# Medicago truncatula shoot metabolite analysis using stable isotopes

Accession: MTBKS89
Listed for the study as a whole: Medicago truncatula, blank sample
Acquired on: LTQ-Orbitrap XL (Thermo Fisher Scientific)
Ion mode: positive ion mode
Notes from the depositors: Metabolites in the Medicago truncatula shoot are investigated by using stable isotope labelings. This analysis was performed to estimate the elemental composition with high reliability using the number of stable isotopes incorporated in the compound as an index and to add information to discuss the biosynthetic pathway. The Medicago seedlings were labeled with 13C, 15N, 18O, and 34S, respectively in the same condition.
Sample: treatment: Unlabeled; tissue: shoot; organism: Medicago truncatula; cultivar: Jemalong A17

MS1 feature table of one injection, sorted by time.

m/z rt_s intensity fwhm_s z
352.340 303 1.1e6 12 -
147.113 313 3.5e6 10 1
164.074 318 9.1e5 5 -
164.074 323 2.1e6 17 -
242.926 323 7.0e5 15 1
494.810 326 1.0e6 18 -
410.849 326 8.6e5 19 1
122.925 328 9.4e6 6 -
131.129 331 1.4e7 9 1
122.925 332 1.0e7 12 -
124.923 334 2.0e6 12 -
258.900 334 1.8e6 21 -
169.085 334 1.1e6 12 1
662.733 334 9.2e5 18 1
131.129 335 1.6e7 7 1
106.951 335 2.0e6 19 -
342.861 335 1.6e6 19 1
578.772 335 8.9e5 18 1
746.695 335 8.8e5 18 1
830.656 335 7.4e5 16 1
274.874 337 5.8e6 18 1
190.912 337 3.6e6 19 1
510.784 337 2.2e6 16 1
426.823 337 1.8e6 18 1
140.011 337 1.7e6 18 -
594.746 337 1.5e6 16 1
678.707 337 1.4e6 13 1
762.669 337 1.2e6 10 1
846.631 337 8.9e5 10 1
122.925 338 1.8e7 12 1
358.835 338 3.4e6 16 1
526.758 338 3.0e6 12 1
442.797 338 2.9e6 13 1
610.720 338 1.7e6 12 1
694.681 338 1.4e6 10 1
294.196 338 1.2e6 22 1
778.643 338 1.0e6 10 1
862.604 338 7.6e5 9 1
290.848 340 1.1e7 12 1
206.886 340 8.3e6 12 1
542.732 340 2.8e6 10 1
458.771 340 2.7e6 10 1
374.809 340 2.2e6 10 1
102.055 340 1.6e6 12 -
626.694 340 1.0e6 10 -
202.030 341 2.7e6 9 1
140.011 341 2.5e6 4 -
164.074 342 4.5e6 14 1
212.852 342 2.2e6 6 -
174.896 342 1.6e6 6 -
231.989 342 1.4e6 6 -
315.950 342 9.1e5 6 -
251.031 344 5.6e6 4 1
156.077 344 4.4e6 10 1
177.098 344 3.5e6 9 -
334.992 344 2.5e6 4 -
194.033 344 2.3e6 6 -
102.055 344 2.2e6 6 -
297.036 344 1.6e6 4 -
349.008 344 1.3e6 6 -
175.119 345 2.0e8 6 1
213.075 345 1.7e7 6 1
176.122 345 1.3e7 4 1
387.187 345 9.5e6 4 -
189.160 345 4.5e6 6 1
338.186 345 4.1e6 6 -
176.116 345 2.5e6 6 1
196.048 345 1.2e6 6 -
235.057 345 1.0e6 6 -
311.052 345 1.0e6 7 -
485.164 345 9.9e5 6 -
197.101 345 8.1e5 6 -
349.231 347 2.4e7 6 1
523.343 347 8.7e6 7 -
447.208 347 1.6e6 6 -
307.173 350 2.5e6 6 -
171.017 351 1.0e7 8 1
106.050 351 1.9e6 6 -
155.043 351 1.2e6 23 -
303.070 351 1.2e6 6 -
133.058 353 2.5e6 9 1
134.058 353 2.3e6 6 -
859.356 353 2.1e6 8 2
529.724 353 2.1e6 9 2
116.034 353 1.9e6 5 -
1057.437 353 1.6e6 8 1
133.054 353 1.5e6 9 -
133.064 353 1.4e6 17 -
991.410 353 1.3e6 8 2
133.069 353 1.1e6 9 -
133.053 353 1.1e6 8 -
793.998 353 1.1e6 8 3
1013.419 353 1.1e6 8 3
595.750 353 1.1e6 9 2
793.831 353 1.0e6 8 2
661.777 353 1.0e6 9 2
749.311 353 1.0e6 8 3
133.068 353 8.4e5 12 -
133.052 353 7.8e5 9 -
1057.939 353 7.4e5 8 2
133.061 354 3.3e8 8 1
265.114 354 4.9e7 11 1
529.222 354 9.7e6 9 1
397.168 354 6.9e6 9 1
793.329 354 4.2e6 8 1
661.275 354 3.7e6 9 1
925.383 354 3.1e6 8 1
595.249 354 3.0e6 9 1
793.663 354 2.2e6 8 -
881.365 354 1.9e6 8 3
925.717 354 1.9e6 8 -
727.302 354 1.8e6 8 2
837.347 354 1.8e6 8 3
925.885 354 1.5e6 8 2
926.051 354 1.4e6 8 3
969.401 354 1.2e6 8 3
1057.772 354 9.4e5 8 1
266.111 354 7.8e5 9 -
133.059 356 5.3e6 11 1
133.049 356 1.0e6 8 -
133.072 356 8.4e5 9 -
133.061 357 2.2e8 6 1
134.045 357 3.6e6 6 1
578.210 357 1.6e6 12 1
644.237 357 1.1e6 12 2
150.076 357 7.9e5 9 -
710.264 357 7.0e5 11 2
147.076 359 7.0e6 5 -
627.199 359 1.5e6 6 1
759.253 359 1.0e6 8 1
495.145 359 1.0e6 9 -
133.061 360 1.1e8 9 1
279.130 362 1.8e6 9 1
120.066 362 7.1e5 6 -
148.080 363 1.4e6 9 1
185.033 363 7.8e5 8 -
171.017 365 3.6e6 11 -
102.055 365 1.4e6 18 -
184.074 367 6.8e6 6 1
120.066 368 2.9e6 6 1
379.112 368 8.4e5 8 1
399.145 368 7.9e5 6 1
148.060 375 1.1e7 9 1
148.060 376 1.1e7 4 1
134.081 376 2.2e6 7 1
189.135 376 1.4e6 8 1
104.107 377 1.2e7 6 1
265.112 377 7.4e6 6 1
104.071 379 2.2e6 6 1
104.107 380 8.8e6 6 1
133.061 380 8.6e6 6 -
262.103 380 1.9e6 8 1
195.087 382 3.4e6 9 1
176.103 382 1.9e6 8 1
133.061 383 8.2e6 8 -
177.061 383 1.6e6 8 -
117.030 385 1.2e6 11 1
109.028 385 7.1e5 13 1
178.065 388 1.9e6 5 1
178.059 389 7.7e5 9 1
177.062 391 5.6e7 11 1
353.117 391 1.8e7 9 1
529.172 391 2.9e6 7 1
705.227 391 2.2e6 7 1
121.072 391 1.0e6 4 1
881.282 391 8.5e5 7 1
1057.337 391 8.1e5 7 1
134.056 392 7.5e6 8 1
309.116 392 2.8e6 15 1
375.099 392 1.6e6 12 1
215.018 394 4.1e6 15 1
199.044 394 2.0e6 18 1
202.082 395 1.2e6 6 1
118.086 397 2.6e6 3 1
304.162 399 2.2e6 8 1
191.103 400 1.5e6 4 1
134.056 400 1.4e6 6 -
133.061 402 5.4e6 17 -
159.051 402 9.9e5 6 -
133.061 403 5.3e6 14 -
116.045 403 7.2e5 5 1
159.051 406 1.0e7 8 1
317.096 406 3.4e6 6 1
116.046 406 1.9e6 6 1
176.078 406 9.0e5 8 -
197.007 406 8.0e5 8 -
360.127 406 7.3e5 6 1
148.061 408 8.4e5 11 1
427.096 408 7.6e5 8 1
203.150 409 2.2e6 8 1
173.056 409 9.6e5 8 -
116.071 411 1.0e7 10 1
286.114 413 1.3e6 8 1
160.097 413 1.2e6 8 1
458.188 413 1.1e6 8 1
161.092 413 8.1e5 5 1
475.178 414 3.5e6 14 1
381.080 414 3.5e6 14 1
365.106 414 3.0e6 15 1
519.179 414 2.0e6 14 1
544.199 414 9.3e5 7 1
360.150 416 2.0e7 12 1
325.113 416 5.5e6 9 1
134.081 416 5.5e6 9 1
702.268 416 4.9e6 9 1
343.124 416 4.8e6 11 1
1044.384 416 4.1e6 9 1
161.092 416 2.4e6 6 1
685.241 416 2.2e6 9 1
707.223 416 1.8e6 12 1
388.182 416 1.6e6 9 1
523.188 416 1.2e6 9 1
723.197 416 9.8e5 12 1
289.092 416 8.2e5 9 1
145.050 416 8.2e5 7 -
505.177 416 7.7e5 9 1
503.209 416 7.4e5 7 1
163.060 416 7.1e5 9 -
222.098 418 7.5e5 7 1
476.198 418 7.2e5 9 -
533.156 418 7.2e5 9 2
302.145 421 4.1e6 7 1
285.118 421 2.1e6 7 1
644.262 421 9.9e5 7 1
205.119 421 9.5e5 8 -
123.065 421 9.0e5 7 -
323.074 421 8.6e5 8 -
307.100 421 7.7e5 8 1
139.058 423 5.3e6 5 1
138.055 425 1.2e8 6 1
275.103 425 1.4e7 6 1
412.151 425 2.8e6 5 -
315.129 425 1.7e6 8 1
153.076 425 1.2e6 8 1
332.156 425 1.2e6 8 1
337.111 425 8.6e5 8 1
176.011 425 7.9e5 8 -
139.058 426 8.9e6 6 1
138.057 426 2.6e6 6 1
138.058 426 9.6e5 8 1
224.077 428 8.7e5 16 1
242.087 431 2.7e6 16 1
247.043 431 1.3e6 11 1
162.113 431 1.1e6 8 -
263.017 431 1.1e6 16 1
207.050 432 1.1e6 6 -
224.059 432 9.3e5 7 1
175.108 434 1.1e7 6 1
193.071 434 5.4e6 6 1
228.108 434 3.7e6 6 1
330.140 434 2.7e6 7 1
233.063 434 2.3e6 6 1
249.037 434 1.5e6 6 -
321.116 434 1.3e6 7 -
147.065 434 1.3e6 6 -
344.155 434 1.0e6 6 -
337.090 434 1.0e6 6 -
238.038 434 7.6e5 7 -
272.088 434 7.6e5 7 -
144.102 435 1.1e8 6 1
287.197 435 3.4e7 6 1
145.105 435 8.5e6 6 1
316.160 435 3.4e6 6 1
302.135 435 2.9e6 7 1
299.134 435 2.6e6 6 1
202.082 435 2.5e6 6 -
137.081 435 2.1e6 6 1
242.124 435 2.0e6 6 -
191.066 435 1.9e6 6 -
348.071 435 1.8e6 4 1
225.097 435 1.7e6 6 1
256.082 435 1.4e6 6 1
163.060 435 1.3e6 7 -
170.056 435 1.2e6 6 -
219.061 435 1.1e6 6 -
151.060 435 1.0e6 7 1
662.215 435 1.0e6 7 1
664.117 435 9.7e5 6 1
133.050 435 8.3e5 7 -
441.111 435 7.7e5 6 -
340.124 437 2.9e6 6 1
160.072 437 2.0e6 6 -
118.086 437 1.4e6 6 -
192.050 437 1.4e6 6 -
150.078 437 1.2e6 6 -
206.085 437 8.9e5 4 -
300.129 437 8.6e5 6 1
291.130 437 7.0e5 6 -
273.192 438 2.6e6 7 1
217.130 438 1.2e6 6 -
174.076 438 7.7e5 6 -
146.093 440 9.1e6 6 1
289.187 440 2.1e6 6 1
189.124 440 1.4e6 6 -
118.086 441 1.5e7 4 1
130.086 441 3.4e6 6 1
144.102 442 1.0e7 14 -
118.086 444 1.1e7 5 1
133.061 447 2.1e6 14 -
138.055 449 2.0e6 14 -
332.134 450 1.1e6 15 1
133.061 455 1.5e6 12 -
138.055 457 1.9e6 20 -
144.102 477 5.9e6 9 1
144.102 484 6.2e6 37 -
133.061 484 9.8e5 9 -
133.061 490 9.4e5 22 -
144.102 495 4.7e6 7 -
195.088 503 7.1e5 37 -
118.086 508 8.9e5 17 -
118.086 510 9.8e5 13 1
158.118 512 8.9e5 7 -
118.086 514 1.1e6 17 1
133.061 514 7.7e5 37 -
158.118 527 1.4e6 10 -
144.102 527 9.4e5 17 -
158.118 540 1.9e6 17 -
195.088 542 7.9e5 64 -
150.058 565 4.4e6 7 1
158.118 567 1.5e7 5 1
159.121 567 1.3e6 7 1
315.228 567 1.1e6 7 -
210.061 593 7.4e5 13 -
150.078 601 7.7e5 11 1
195.088 601 7.7e5 45 -
210.061 603 1.2e6 23 1
302.135 607 1.5e6 5 1
158.117 607 1.3e6 7 -
150.059 608 6.4e6 5 1
348.071 608 1.2e6 5 -
286.150 608 9.9e5 5 1
217.130 608 8.4e5 7 -
303.203 608 8.0e5 7 1
269.123 608 7.0e5 5 1
308.091 610 3.8e6 7 1
254.124 610 1.7e6 7 1
237.097 610 8.0e5 7 1
259.079 610 7.6e5 9 1
316.161 614 9.1e5 10 1
256.139 618 8.1e5 19 1
205.082 627 2.0e7 13 1
227.064 629 7.9e5 15 1
210.061 640 1.6e6 18 1
215.016 640 9.8e5 18 1
263.088 644 9.7e5 19 1
195.088 658 7.4e5 52 -
162.076 666 7.3e5 20 1
231.084 678 2.6e6 23 1
226.129 678 2.0e6 23 1
209.102 678 1.4e6 23 1
439.179 678 7.0e5 18 1
163.060 680 8.1e5 29 -
261.095 686 9.2e5 17 1
256.139 686 8.2e5 19 1
291.105 686 7.7e5 32 1
239.113 686 7.6e5 13 1
205.082 691 1.7e7 15 1
130.050 700 1.3e6 13 1
195.088 702 7.4e5 26 -
263.088 714 7.3e5 18 1
195.088 716 7.4e5 77 -
163.060 724 1.7e6 12 1
231.084 726 6.0e6 13 1
226.129 726 4.3e6 13 1
209.102 726 3.0e6 15 1
439.179 726 2.2e6 13 1
436.171 726 1.9e6 11 2
332.123 726 1.9e6 11 2
228.076 726 1.4e6 15 2
145.050 726 8.7e5 13 1
332.134 732 3.1e6 10 1
163.060 732 1.6e6 13 -
307.084 735 2.9e6 8 2
613.160 735 7.5e5 8 -
291.105 737 1.8e6 8 1
286.150 737 1.4e6 8 1
314.181 737 7.9e5 8 1
229.155 739 7.9e5 23 1
322.107 743 3.0e6 9 1
284.124 745 1.5e6 8 1
221.092 749 2.3e6 9 1
312.129 751 1.5e6 9 1
132.102 753 1.7e7 5 1
132.102 756 2.4e7 11 1
388.135 756 1.1e6 9 1
182.081 758 9.2e5 5 -
158.081 758 8.4e5 11 1
314.091 763 4.5e6 9 2
627.176 763 1.3e6 9 1
388.136 767 9.7e5 7 1
188.056 767 8.0e5 11 1
182.081 772 2.9e6 6 1
241.155 772 9.1e5 36 1
132.102 776 1.1e7 7 1
442.192 777 9.1e5 9 1
132.102 779 1.8e7 7 1
138.091 785 9.2e5 7 1
328.124 786 4.6e6 9 1
333.080 786 1.4e6 9 1
311.098 786 1.0e6 9 1
